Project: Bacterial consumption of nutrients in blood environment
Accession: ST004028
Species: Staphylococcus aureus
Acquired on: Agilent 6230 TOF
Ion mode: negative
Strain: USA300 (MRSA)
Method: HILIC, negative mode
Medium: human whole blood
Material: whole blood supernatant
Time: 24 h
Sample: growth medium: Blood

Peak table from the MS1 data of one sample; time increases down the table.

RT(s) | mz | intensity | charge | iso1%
714 | 362.875 | 7.1e3 | - | -
715 | 554.858 | 9.5e3 | - | -
715 | 346.899 | 6.2e3 | - | -
716 | 638.822 | 8.7e3 | - | -
716 | 218.959 | 6.2e3 | - | -
717 | 518.838 | 9.5e3 | 1 | 32
717 | 456.862 | 9.3e3 | - | -
717 | 408.880 | 8.8e3 | - | -
717 | 654.805 | 8.8e3 | - | -
717 | 262.932 | 8.4e3 | - | -
717 | 522.851 | 7.3e3 | - | -
718 | 586.821 | 1.0e4 | - | -
719 | 612.828 | 8.9e3 | - | -
719 | 169.873 | 6.9e3 | - | -
720 | 570.844 | 1.5e4 | - | -
720 | 476.858 | 1.3e4 | - | -
720 | 388.879 | 1.1e4 | - | -
720 | 174.858 | 8.8e3 | - | -
720 | 648.797 | 8.6e3 | - | -
720 | 424.891 | 7.5e3 | - | -
720 | 622.813 | 6.3e3 | - | -
721 | 492.842 | 7.5e3 | - | -
722 | 294.885 | 1.1e4 | - | -
722 | 560.823 | 7.2e3 | - | -
722 | 220.959 | 6.6e3 | - | -
722 | 145.973 | 6.1e3 | - | -
722 | 324.929 | 6.1e3 | - | -
722 | 710.774 | 5.9e3 | - | -
723 | 268.936 | 9.6e3 | - | -
723 | 238.942 | 9.1e3 | - | -
723 | 339.199 | 8.9e3 | - | -
723 | 628.806 | 7.7e3 | - | -
723 | 497.303 | 7.5e3 | - | -
723 | 716.780 | 7.3e3 | - | -
723 | 342.920 | 7.0e3 | - | -
723 | 496.307 | 6.8e3 | - | -
723 | 482.870 | 6.1e3 | - | -
724 | 258.927 | 1.8e4 | - | -
724 | 316.925 | 1.1e4 | - | -
724 | 300.925 | 1.1e4 | - | -
724 | 90.134 | 1.1e4 | - | -
724 | 306.931 | 1.0e4 | - | -
724 | 522.322 | 6.0e3 | - | -
725 | 284.930 | 2.6e4 | - | -
725 | 318.916 | 1.1e4 | - | -
725 | 332.920 | 8.6e3 | - | -
726 | 206.961 | 2.6e4 | - | -
726 | 231.950 | 6.6e3 | - | -
727 | 248.850 | 2.3e4 | - | -
727 | 140.867 | 2.1e4 | - | -
727 | 192.887 | 1.4e4 | - | -
728 | 188.893 | 2.5e4 | - | -
728 | 250.847 | 1.6e4 | - | -
728 | 186.855 | 9.7e3 | - | -
728 | 195.854 | 8.8e3 | - | -
728 | 175.827 | 8.3e3 | - | -
728 | 252.900 | 7.1e3 | - | -
728 | 146.902 | 6.9e3 | - | -
728 | 200.918 | 6.7e3 | - | -
728 | 252.844 | 6.5e3 | - | -
729 | 246.852 | 1.8e4 | - | -
730 | 392.895 | 1.0e4 | - | -
731 | 590.833 | 9.4e3 | - | -
731 | 652.804 | 6.7e3 | - | -
731 | 528.856 | 6.1e3 | - | -
732 | 143.981 | 6.7e3 | - | -
732 | 610.817 | 6.0e3 | - | -
733 | 178.968 | 2.5e4 | - | -
733 | 144.920 | 1.3e4 | - | -
733 | 132.945 | 1.0e4 | - | -
733 | 460.877 | 8.1e3 | - | -
733 | 286.930 | 6.3e3 | - | -
734 | 606.816 | 1.3e4 | - | -
734 | 419.894 | 7.1e3 | - | -
734 | 112.037 | 5.9e3 | - | -
736 | 254.927 | 7.1e3 | - | -
736 | 234.946 | 6.9e3 | - | -
737 | 694.787 | 7.5e3 | 1 | 42
738 | 258.935 | 1.6e4 | - | -
738 | 522.851 | 8.7e3 | - | -
738 | 267.938 | 7.2e3 | - | -
739 | 190.893 | 1.4e4 | - | -
739 | 548.848 | 1.2e4 | - | -
739 | 538.833 | 1.1e4 | - | -
739 | 262.933 | 9.0e3 | - | -
739 | 436.874 | 6.6e3 | - | -
740 | 175.960 | 1.7e4 | - | -
740 | 111.872 | 7.4e3 | - | -
741 | 278.909 | 8.7e3 | - | -
742 | 502.857 | 2.4e4 | 1 | 21
742 | 408.875 | 1.1e4 | - | -
742 | 1038.005 | 8.6e3 | - | -
742 | 420.892 | 7.4e3 | - | -
743 | 289.938 | 1.5e4 | - | -
743 | 632.815 | 1.4e4 | - | -
743 | 216.953 | 9.3e3 | - | -
743 | 586.823 | 8.4e3 | - | -
743 | 492.845 | 6.1e3 | - | -
744 | 564.829 | 1.5e4 | - | -
744 | 486.877 | 1.5e4 | 1 | 32
